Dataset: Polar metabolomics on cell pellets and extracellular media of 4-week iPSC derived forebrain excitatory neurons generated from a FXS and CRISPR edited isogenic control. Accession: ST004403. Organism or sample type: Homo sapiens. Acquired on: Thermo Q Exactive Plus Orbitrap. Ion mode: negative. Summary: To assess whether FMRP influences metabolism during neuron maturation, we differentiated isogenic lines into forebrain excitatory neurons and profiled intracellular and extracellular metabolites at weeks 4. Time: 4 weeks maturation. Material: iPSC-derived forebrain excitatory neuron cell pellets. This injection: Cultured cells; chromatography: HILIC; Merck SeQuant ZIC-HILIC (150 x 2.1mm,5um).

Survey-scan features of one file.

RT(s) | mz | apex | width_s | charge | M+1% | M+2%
360 | 215.068 | 3.7e5 | 20 | - | - | -
360 | 186.067 | 3.5e5 | 14 | - | - | -
360 | 278.116 | 3.5e5 | 6 | - | - | -
360 | 266.116 | 3.4e5 | 13 | - | - | -
360 | 194.056 | 3.2e5 | 16 | - | - | -
360 | 181.072 | 3.0e5 | 14 | - | - | -
360 | 167.057 | 3.0e5 | 7 | - | - | -
360 | 163.050 | 3.0e5 | 13 | - | - | -
360 | 208.062 | 3.0e5 | 16 | - | - | -
360 | 226.110 | 2.9e5 | 13 | - | - | -
360 | 189.089 | 2.8e5 | 14 | - | - | -
360 | 254.105 | 2.8e5 | 13 | - | - | -
360 | 134.054 | 2.7e5 | 14 | - | - | -
360 | 238.085 | 2.7e5 | 11 | - | - | -
360 | 245.079 | 2.3e5 | 6 | - | - | -
360 | 129.029 | 2.1e5 | 6 | - | - | -
360 | 260.116 | 1.8e5 | 11 | - | - | -
360 | 226.092 | 1.8e5 | 6 | - | - | -
363 | 121.028 | 4.8e5 | 9 | - | - | -
364 | 151.025 | 8.0e5 | 23 | - | - | -
364 | 162.959 | 1.9e5 | 24 | - | - | -
366 | 171.102 | 1.9e5 | 26 | - | - | -
367 | 132.019 | 7.6e5 | 14 | - | - | -
367 | 132.039 | 4.5e5 | 14 | - | - | -
367 | 119.035 | 4.3e5 | 19 | - | - | -
367 | 246.100 | 4.1e5 | 10 | - | - | -
367 | 141.020 | 3.4e5 | 14 | - | - | -
367 | 259.095 | 2.9e5 | 14 | - | - | -
367 | 222.078 | 2.9e5 | 13 | - | - | -
367 | 136.014 | 2.9e5 | 26 | - | - | -
367 | 206.068 | 2.8e5 | 13 | - | - | -
367 | 119.048 | 2.7e5 | 13 | - | - | -
367 | 92.013 | 2.7e5 | 13 | - | - | -
367 | 164.057 | 2.5e5 | 17 | - | - | -
367 | 122.054 | 2.4e5 | 13 | - | - | -
367 | 229.073 | 2.3e5 | 19 | - | - | -
367 | 205.159 | 2.2e5 | 67 | - | - | -
367 | 221.068 | 2.2e5 | 4 | - | - | -
367 | 175.098 | 2.2e5 | 13 | - | - | -
367 | 204.052 | 2.1e5 | 14 | - | - | -
367 | 235.074 | 2.1e5 | 5 | - | - | -
367 | 233.068 | 1.9e5 | 3 | - | - | -
367 | 96.019 | 1.9e5 | 9 | - | - | -
367 | 139.061 | 1.8e5 | 17 | - | - | -
367 | 198.042 | 1.8e5 | 11 | - | - | -
367 | 197.046 | 1.8e5 | 9 | - | - | -
367 | 202.109 | 1.8e5 | 9 | - | - | -
367 | 192.041 | 1.7e5 | 13 | - | - | -
369 | 94.003 | 1.2e6 | 11 | - | - | -
369 | 117.020 | 1.1e6 | 14 | - | - | -
369 | 115.014 | 7.8e5 | 11 | - | - | -
369 | 100.998 | 7.1e5 | 7 | - | - | -
369 | 199.062 | 6.3e5 | 14 | - | - | -
369 | 118.004 | 6.1e5 | 14 | - | - | -
369 | 153.030 | 4.2e5 | 20 | - | - | -
369 | 230.068 | 4.1e5 | 15 | - | - | -
369 | 170.072 | 3.1e5 | 20 | - | - | -
369 | 215.057 | 2.6e5 | 14 | - | - | -
369 | 127.014 | 2.5e5 | 21 | - | - | -
369 | 216.052 | 2.5e5 | 7 | - | - | -
369 | 129.045 | 2.4e5 | 14 | - | - | -
369 | 85.003 | 2.2e5 | 13 | - | - | -
369 | 211.062 | 2.2e5 | 14 | - | - | -
369 | 188.046 | 2.1e5 | 13 | - | - | -
369 | 199.098 | 2.0e5 | 27 | - | - | -
369 | 209.067 | 2.0e5 | 6 | - | - | -
369 | 83.032 | 2.0e5 | 11 | - | - | -
369 | 71.012 | 2.0e5 | 24 | - | - | -
369 | 112.003 | 2.0e5 | 19 | - | - | -
369 | 201.041 | 1.9e5 | 13 | - | - | -
369 | 137.058 | 1.8e5 | 7 | - | - | -
369 | 162.041 | 1.7e5 | 7 | - | - | -
369 | 156.041 | 1.7e5 | 14 | - | - | -
369 | 195.052 | 1.7e5 | 10 | - | - | -
373 | 255.133 | 2.3e5 | 9 | - | - | -
374 | 173.957 | 2.2e5 | 19 | - | - | -
374 | 186.113 | 2.0e5 | 11 | - | - | -
374 | 128.932 | 1.8e5 | 11 | - | - | -
376 | 116.066 | 2.1e5 | 7 | - | - | -
377 | 171.138 | 3.1e5 | 105 | - | - | -
377 | 152.995 | 2.1e5 | 10 | - | - | -
381 | 228.089 | 1.1e6 | 4 | 1 | 12 | -
381 | 229.084 | 6.9e5 | 3 | - | - | -
381 | 241.084 | 6.8e5 | 3 | - | - | -
381 | 227.105 | 4.9e5 | 4 | - | - | -
381 | 282.111 | 4.4e5 | 3 | - | - | -
381 | 223.074 | 4.4e5 | 4 | - | - | -
381 | 267.100 | 4.1e5 | 4 | - | - | -
381 | 266.116 | 3.8e5 | 4 | - | - | -
381 | 220.084 | 3.4e5 | 3 | - | - | -
381 | 231.089 | 3.3e5 | 3 | - | - | -
381 | 106.048 | 3.3e5 | 4 | - | - | -
381 | 175.025 | 3.2e5 | 6 | - | - | -
381 | 206.068 | 3.1e5 | 16 | - | - | -
381 | 294.111 | 3.0e5 | 3 | - | - | -
381 | 234.099 | 3.0e5 | 3 | - | - | -
381 | 221.104 | 3.0e5 | 50 | - | - | -
381 | 258.100 | 2.9e5 | 7 | - | - | -
381 | 119.048 | 2.9e5 | 8 | - | - | -
381 | 221.068 | 2.7e5 | 4 | - | - | -
381 | 285.111 | 2.7e5 | 3 | - | - | -
381 | 242.068 | 2.7e5 | 4 | - | - | -
381 | 273.111 | 2.7e5 | 6 | - | - | -
381 | 239.069 | 2.6e5 | 3 | - | - | -
381 | 244.120 | 2.6e5 | 4 | - | - | -
381 | 214.109 | 2.6e5 | 13 | - | - | -
381 | 268.096 | 2.5e5 | 5 | - | - | -
381 | 204.077 | 2.3e5 | 11 | - | - | -
381 | 283.132 | 2.3e5 | 3 | - | - | -
381 | 250.085 | 2.2e5 | 4 | - | - | -
381 | 298.106 | 2.2e5 | 4 | - | - | -
381 | 248.079 | 2.2e5 | 4 | - | - | -
381 | 253.121 | 2.1e5 | 3 | - | - | -
381 | 279.100 | 2.1e5 | 4 | - | - | -
381 | 173.057 | 2.0e5 | 13 | - | - | -
381 | 283.095 | 1.9e5 | 4 | - | - | -
381 | 262.095 | 1.9e5 | 4 | - | - | -
381 | 235.083 | 1.9e5 | 3 | - | - | -
381 | 308.127 | 1.9e5 | 4 | - | - | -
381 | 256.121 | 1.9e5 | 4 | - | - | -
381 | 245.079 | 1.8e5 | 4 | - | - | -
381 | 254.116 | 1.8e5 | 4 | - | - | -
381 | 188.065 | 1.8e5 | 6 | - | - | -
381 | 312.122 | 1.8e5 | 4 | - | - | -
381 | 236.094 | 1.8e5 | 3 | - | - | -
381 | 233.068 | 1.7e5 | 6 | - | - | -
383 | 121.087 | 3.8e5 | 18 | - | - | -
384 | 91.021 | 2.1e5 | 83 | - | - | -
384 | 288.022 | 2.0e5 | 22 | - | - | -
384 | 132.029 | 1.8e5 | 6 | - | - | -
386 | 114.050 | 4.2e5 | 7 | - | - | -
386 | 251.101 | 3.7e5 | 15 | - | - | -
386 | 219.098 | 2.7e5 | 28 | - | - | -
386 | 260.013 | 1.8e5 | 12 | - | - | -
387 | 114.019 | 6.8e5 | 11 | - | - | -
387 | 117.020 | 6.5e5 | 7 | - | - | -
387 | 100.998 | 2.5e5 | 8 | - | - | -
387 | 168.041 | 2.5e5 | 8 | - | - | -
387 | 119.035 | 2.4e5 | 16 | - | - | -
387 | 181.051 | 2.2e5 | 10 | - | - | -
387 | 157.086 | 2.0e5 | 73 | - | - | -
387 | 135.011 | 1.8e5 | 20 | - | - | -
387 | 124.014 | 1.8e5 | 7 | - | - | -
387 | 163.069 | 1.7e5 | 8 | - | - | -
388 | 220.084 | 2.3e5 | 11 | - | - | -
388 | 128.071 | 1.9e5 | 34 | - | - | -
388 | 297.153 | 1.8e5 | 41 | 1 | 11 | -
388 | 152.001 | 1.8e5 | 16 | - | - | -
390 | 140.071 | 2.0e5 | 23 | - | - | -
391 | 114.050 | 6.2e5 | 7 | - | - | -
391 | 102.055 | 2.4e5 | 94 | - | - | -
391 | 197.058 | 2.1e5 | 11 | - | - | -
391 | 221.154 | 1.7e5 | 35 | - | - | -
391 | 192.088 | 1.7e5 | 13 | - | - | -
392 | 317.100 | 3.2e5 | 10 | 1 | 8 | -
393 | 76.969 | 1.1e6 | 81 | - | - | -
393 | 220.101 | 1.0e6 | 51 | - | - | -
393 | 169.097 | 4.0e5 | 37 | - | - | -
393 | 95.979 | 3.8e5 | 70 | - | - | -
393 | 311.169 | 3.6e5 | 71 | 1 | 32 | -
393 | 114.047 | 3.1e5 | 13 | - | - | -
393 | 114.015 | 3.1e5 | 17 | - | - | -
393 | 265.148 | 2.3e5 | 38 | - | - | -
393 | 105.018 | 2.2e5 | 23 | - | - | -
393 | 132.029 | 2.0e5 | 13 | - | - | -
393 | 114.061 | 2.0e5 | 13 | - | - | -
393 | 130.050 | 2.0e5 | 23 | - | - | -
393 | 195.051 | 1.8e5 | 13 | - | - | -
394 | 154.946 | 6.1e5 | 63 | - | - | -
394 | 173.957 | 1.8e5 | 38 | - | - | -
394 | 175.072 | 1.7e5 | 16 | - | - | -
396 | 293.176 | 8.7e5 | 37 | - | - | -
396 | 119.072 | 2.6e5 | 17 | - | - | -
396 | 235.121 | 2.4e5 | 74 | 1 | 7 | -
396 | 220.084 | 2.1e5 | 3 | - | - | -
396 | 317.112 | 1.8e5 | 20 | - | - | -
397 | 96.976 | 2.5e5 | 67 | - | - | -
397 | 99.055 | 1.8e5 | 23 | - | - | -
398 | 237.124 | 7.7e5 | 40 | - | - | -
398 | 173.008 | 5.3e5 | 23 | - | - | -
398 | 265.045 | 2.0e5 | 14 | - | - | -
398 | 391.155 | 1.9e5 | 15 | 1 | 16 | -
400 | 202.048 | 8.8e5 | 21 | - | - | -
400 | 354.032 | 7.3e5 | 14 | 1 | 16 | 9
400 | 389.143 | 2.2e5 | 11 | - | - | -
400 | 133.065 | 1.8e5 | 33 | - | - | -
401 | 170.996 | 1.1e6 | 20 | - | - | -
401 | 186.086 | 1.1e6 | 16 | - | - | -
401 | 405.105 | 3.3e5 | 11 | - | - | -
404 | 242.041 | 2.2e5 | 23 | - | - | -
406 | 181.051 | 2.5e5 | 20 | - | - | -
406 | 258.100 | 2.4e5 | 7 | - | - | -
406 | 148.070 | 2.0e5 | 7 | - | - | -
406 | 151.070 | 2.0e5 | 9 | - | - | -
406 | 129.045 | 1.9e5 | 24 | - | - | -
406 | 122.054 | 1.8e5 | 21 | - | - | -
406 | 176.093 | 1.8e5 | 7 | - | - | -
407 | 158.046 | 1.1e6 | 20 | - | - | -
407 | 228.089 | 9.0e5 | 13 | - | - | -
407 | 243.100 | 6.3e5 | 7 | - | - | -
407 | 257.116 | 3.4e5 | 7 | - | - | -
407 | 216.099 | 3.2e5 | 27 | - | - | -
407 | 269.116 | 3.1e5 | 8 | - | - | -
407 | 252.100 | 2.9e5 | 7 | - | - | -
407 | 174.041 | 2.8e5 | 17 | - | - | -
407 | 131.043 | 2.7e5 | 13 | - | - | -
407 | 124.014 | 2.7e5 | 11 | - | - | -
407 | 220.084 | 2.7e5 | 11 | - | - | -
407 | 92.013 | 2.6e5 | 7 | - | - | -
407 | 108.032 | 2.6e5 | 20 | - | - | -
407 | 222.078 | 2.6e5 | 7 | - | - | -
407 | 164.057 | 2.5e5 | 21 | - | - | -
407 | 126.030 | 2.4e5 | 23 | - | - | -
407 | 149.071 | 2.2e5 | 24 | - | - | -
407 | 84.019 | 2.0e5 | 6 | - | - | -
407 | 139.061 | 1.8e5 | 7 | - | - | -
410 | 121.029 | 7.7e5 | 48 | - | - | -
410 | 254.015 | 2.3e5 | 47 | - | - | -
410 | 143.070 | 1.9e5 | 46 | - | - | -
417 | 117.020 | 1.0e6 | 7 | - | - | -
417 | 225.089 | 8.7e5 | 6 | - | - | -
417 | 94.003 | 8.1e5 | 14 | - | - | -
417 | 147.030 | 7.5e5 | 11 | - | - | -
417 | 159.030 | 7.5e5 | 7 | - | - | -
417 | 146.054 | 6.5e5 | 14 | - | - | -
417 | 230.105 | 6.4e5 | 4 | - | - | -
417 | 132.019 | 6.3e5 | 23 | - | - | -
417 | 135.019 | 5.5e5 | 7 | - | - | -
417 | 255.100 | 5.4e5 | 5 | 1 | 19 | -
417 | 199.073 | 5.4e5 | 11 | - | - | -
417 | 229.084 | 5.4e5 | 4 | - | - | -
417 | 185.046 | 5.3e5 | 7 | - | - | -
417 | 241.084 | 5.2e5 | 5 | - | - | -
417 | 217.073 | 4.9e5 | 6 | - | - | -
417 | 115.014 | 4.7e5 | 14 | - | - | -
417 | 219.088 | 4.6e5 | 14 | - | - | -
417 | 226.073 | 4.6e5 | 6 | - | - | -
417 | 240.089 | 4.4e5 | 6 | - | - | -
417 | 232.084 | 4.4e5 | 7 | - | - | -
417 | 253.085 | 3.8e5 | 6 | - | - | -
417 | 97.003 | 3.7e5 | 10 | - | - | -
417 | 79.029 | 3.7e5 | 23 | - | - | -
417 | 246.100 | 3.5e5 | 4 | - | - | -
417 | 244.084 | 3.5e5 | 6 | - | - | -
417 | 187.073 | 3.3e5 | 20 | - | - | -
417 | 94.040 | 3.3e5 | 11 | - | - | -
417 | 119.035 | 3.0e5 | 14 | - | - | -
417 | 187.081 | 2.9e5 | 6 | - | - | -
417 | 220.084 | 2.9e5 | 4 | - | - | -
417 | 251.105 | 2.9e5 | 10 | - | - | -
417 | 264.101 | 2.8e5 | 4 | - | - | -
417 | 84.019 | 2.7e5 | 13 | - | - | -
417 | 234.100 | 2.7e5 | 5 | - | - | -
417 | 186.041 | 2.6e5 | 7 | - | - | -
417 | 217.084 | 2.6e5 | 10 | - | - | -
417 | 195.067 | 2.5e5 | 7 | - | - | -
417 | 231.100 | 2.4e5 | 4 | - | - | -
417 | 170.072 | 2.4e5 | 19 | - | - | -
417 | 227.068 | 2.4e5 | 5 | - | - | -
417 | 123.038 | 2.4e5 | 11 | - | - | -
417 | 168.077 | 2.4e5 | 23 | - | - | -
417 | 171.031 | 2.2e5 | 6 | - | - | -
417 | 178.073 | 2.2e5 | 11 | - | - | -
417 | 174.030 | 2.2e5 | 7 | - | - | -
417 | 188.046 | 2.1e5 | 16 | - | - | -
417 | 163.069 | 2.1e5 | 9 | - | - | -
417 | 208.062 | 2.1e5 | 6 | - | - | -
417 | 216.052 | 2.0e5 | 19 | - | - | -
417 | 139.014 | 2.0e5 | 20 | - | - | -
417 | 214.109 | 2.0e5 | 17 | - | - | -
417 | 204.052 | 2.0e5 | 10 | - | - | -
417 | 199.081 | 2.0e5 | 7 | - | - | -
417 | 238.085 | 2.0e5 | 5 | - | - | -
417 | 240.100 | 1.9e5 | 4 | - | - | -
417 | 139.061 | 1.9e5 | 13 | - | - | -
417 | 198.042 | 1.9e5 | 13 | - | - | -
417 | 201.041 | 1.9e5 | 7 | - | - | -
417 | 235.074 | 1.8e5 | 5 | - | - | -
417 | 226.085 | 1.8e5 | 5 | - | - | -
417 | 265.121 | 1.8e5 | 6 | - | - | -
417 | 179.093 | 1.7e5 | 10 | - | - | -
417 | 236.094 | 1.7e5 | 5 | - | - | -
417 | 265.085 | 1.7e5 | 6 | - | - | -
417 | 113.023 | 1.7e5 | 61 | - | - | -
418 | 239.105 | 5.1e5 | 6 | - | - | -
418 | 170.046 | 4.6e5 | 7 | - | - | -
418 | 104.024 | 4.0e5 | 23 | - | - | -
418 | 223.074 | 3.7e5 | 19 | - | - | -
418 | 227.105 | 3.7e5 | 5 | - | - | -
418 | 146.046 | 3.6e5 | 7 | - | - | -
418 | 230.068 | 3.6e5 | 4 | - | - | -
418 | 189.041 | 3.4e5 | 13 | - | - | -
418 | 176.065 | 2.5e5 | 7 | - | - | -
418 | 273.111 | 2.3e5 | 4 | - | - | -
418 | 99.055 | 1.8e5 | 10 | - | - | -
418 | 199.098 | 1.8e5 | 11 | - | - | -
420 | 162.959 | 2.0e5 | 14 | - | - | -
423 | 76.987 | 9.3e5 | 10 | - | - | -
425 | 270.946 | 5.5e5 | 7 | - | - | -
425 | 272.944 | 5.3e5 | 6 | - | - | -
425 | 83.013 | 2.0e5 | 38 | - | - | -
427 | 195.810 | 9.6e5 | 16 | - | - | -
427 | 173.008 | 8.1e5 | 13 | - | - | -
427 | 99.007 | 6.7e5 | 19 | - | - | -
427 | 164.835 | 3.0e5 | 9 | - | - | -
427 | 169.833 | 2.4e5 | 9 | - | - | -
428 | 197.807 | 1.2e6 | 16 | - | - | -
428 | 215.032 | 6.8e5 | 10 | - | - | -
428 | 111.008 | 4.6e5 | 19 | - | - | -
428 | 226.012 | 3.9e5 | 11 | - | - | -
428 | 167.020 | 3.2e5 | 7 | - | - | -
428 | 260.998 | 3.1e5 | 8 | - | - | -
428 | 85.028 | 3.0e5 | 102 | - | - | -
428 | 254.882 | 3.0e5 | 7 | - | - | -
428 | 208.985 | 3.0e5 | 20 | - | - | -
428 | 252.884 | 2.8e5 | 7 | - | - | -
428 | 217.030 | 2.0e5 | 9 | - | - | -
429 | 328.169 | 1.8e5 | 11 | 1 | 13 | -
430 | 76.003 | 7.0e5 | 13 | - | - | -
430 | 98.035 | 6.2e5 | 19 | - | - | -
430 | 199.804 | 5.9e5 | 16 | - | - | -
430 | 115.014 | 5.4e5 | 6 | - | - | -
430 | 79.029 | 4.2e5 | 11 | - | - | -
430 | 168.041 | 4.0e5 | 7 | - | - | -
430 | 262.996 | 4.0e5 | 7 | - | - | -
430 | 84.019 | 3.9e5 | 6 | - | - | -
430 | 119.035 | 3.3e5 | 6 | - | - | -
430 | 100.998 | 3.2e5 | 7 | - | - | -
430 | 134.894 | 2.9e5 | 16 | - | - | -
430 | 139.014 | 2.7e5 | 7 | - | - | -
430 | 123.066 | 2.6e5 | 13 | - | - | -
430 | 121.003 | 2.5e5 | 6 | - | - | -
430 | 225.055 | 2.2e5 | 3 | - | - | -
430 | 139.061 | 2.1e5 | 6 | - | - | -
430 | 72.008 | 1.9e5 | 26 | - | - | -
430 | 126.055 | 1.9e5 | 17 | - | - | -
430 | 153.041 | 1.8e5 | 6 | - | - | -
430 | 165.066 | 1.8e5 | 10 | - | - | -
430 | 195.051 | 1.8e5 | 7 | - | - | -
430 | 171.077 | 1.8e5 | 6 | - | - | -
431 | 136.876 | 5.3e5 | 13 | - | - | -
431 | 138.874 | 5.1e5 | 14 | - | - | -
431 | 121.028 | 5.0e5 | 6 | - | - | -
431 | 164.839 | 4.7e5 | 21 | - | - | -
431 | 336.899 | 4.2e5 | 22 | 1 | 25 | -
431 | 165.836 | 4.1e5 | 11 | - | - | -
431 | 245.115 | 3.2e5 | 16 | 1 | 7 | 6
431 | 163.024 | 3.1e5 | 7 | - | - | -
431 | 182.824 | 2.6e5 | 9 | - | - | -
433 | 164.038 | 4.8e5 | 11 | - | - | -
433 | 163.839 | 4.3e5 | 26 | - | - | -
433 | 209.934 | 4.0e5 | 9 | - | - | -
433 | 312.909 | 8.0e5 | 21 | 1 | 30 | 47
434 | 293.055 | 4.0e5 | 7 | - | - | -
435 | 73.016 | 1.0e6 | 6 | - | - | -
435 | 96.008 | 9.8e5 | 21 | - | - | -
435 | 284.049 | 8.1e5 | 14 | - | - | -
435 | 330.919 | 6.4e5 | 21 | 1 | 29 | 49
435 | 363.023 | 4.8e5 | 14 | 1 | 10 | -
435 | 292.104 | 3.0e5 | 14 | - | - | -
435 | 72.992 | 2.8e5 | 16 | - | - | -
435 | 123.038 | 2.6e5 | 17 | - | - | -
435 | 311.912 | 2.3e5 | 23 | - | - | -
435 | 287.912 | 2.2e5 | 22 | - | - | -
435 | 254.116 | 2.2e5 | 11 | - | - | -
435 | 151.070 | 2.1e5 | 9 | - | - | -
435 | 270.100 | 2.0e5 | 7 | - | - | -
437 | 228.089 | 1.2e6 | 32 | - | - | -
437 | 89.013 | 1.0e6 | 27 | - | - | -
437 | 132.019 | 8.6e5 | 34 | - | - | -
437 | 155.035 | 8.5e5 | 27 | - | - | -
437 | 211.073 | 8.2e5 | 34 | - | - | -
437 | 239.105 | 7.4e5 | 31 | - | - | -
437 | 241.084 | 7.3e5 | 32 | - | - | -
437 | 237.089 | 6.9e5 | 32 | - | - | -
437 | 203.057 | 6.6e5 | 34 | - | - | -
437 | 158.071 | 6.6e5 | 34 | - | - | -
437 | 232.084 | 6.5e5 | 32 | - | - | -
437 | 229.084 | 6.3e5 | 32 | - | - | -
437 | 224.094 | 5.3e5 | 31 | - | - | -
437 | 197.083 | 5.2e5 | 27 | - | - | -
437 | 201.089 | 5.1e5 | 31 | - | - | -
437 | 253.085 | 5.0e5 | 17 | - | - | -
437 | 117.045 | 4.9e5 | 19 | - | - | -
437 | 149.054 | 4.6e5 | 28 | - | - | -
437 | 252.100 | 4.5e5 | 31 | - | - | -
437 | 172.070 | 4.2e5 | 34 | - | - | -
437 | 195.067 | 4.1e5 | 29 | - | - | -
437 | 282.111 | 4.0e5 | 27 | - | - | -
437 | 239.069 | 3.8e5 | 10 | - | - | -
437 | 266.116 | 3.6e5 | 17 | - | - | -
437 | 141.020 | 3.6e5 | 19 | - | - | -
437 | 206.067 | 3.6e5 | 16 | - | - | -
437 | 215.057 | 3.5e5 | 33 | - | - | -
437 | 266.081 | 3.4e5 | 10 | - | - | -
437 | 289.070 | 3.4e5 | 13 | - | - | -
437 | 259.095 | 3.3e5 | 27 | - | - | -
437 | 171.030 | 3.3e5 | 6 | - | - | -
437 | 121.059 | 3.3e5 | 13 | - | - | -
437 | 164.057 | 3.2e5 | 13 | - | - | -
